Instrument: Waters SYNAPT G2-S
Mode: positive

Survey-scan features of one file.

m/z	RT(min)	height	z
1130.288	1.78	9.7e2	-
1055.272	1.79	1.3e3	-
1021.280	1.80	1.3e3	-
947.263	1.80	1.8e3	-
908.237	1.83	1.8e3	-
1054.271	1.85	1.4e3	-
874.247	1.85	1.3e3	-
131.014	1.86	2.1e3	-
907.238	1.86	1.9e3	-
1056.270	1.86	1.5e3	-
949.266	1.86	1.3e3	-
873.252	1.86	1.2e3	-
1129.289	1.86	1.0e3	-
1055.283	1.87	1.0e3	-
982.255	1.87	1.4e3	1
835.218	1.87	1.2e3	-
1023.280	1.89	1.1e3	-
947.263	1.90	1.4e3	-
514.523	1.90	1.8e3	1
949.262	1.90	1.4e3	-
486.492	1.91	1.3e3	-
305.297	1.97	1.4e3	-
1055.282	1.99	1.0e3	-
875.247	2.04	1.1e3	-
334.330	2.04	9.6e2	-
361.358	2.05	2.1e3	1
284.325	2.05	1.0e3	-
236.058	2.07	1.6e3	1
687.185	2.07	1.3e3	-
982.259	2.07	1.1e3	-
214.249	2.10	1.1e3	-
612.170	2.10	2.0e3	-
473.255	2.11	2.0e3	-
761.203	2.11	1.6e3	-
415.202	2.11	1.1e3	1
536.158	2.18	1.0e3	-
949.266	2.21	1.2e3	-
759.206	2.27	3.2e3	-
948.266	2.33	1.2e3	-
875.247	2.33	1.0e3	-
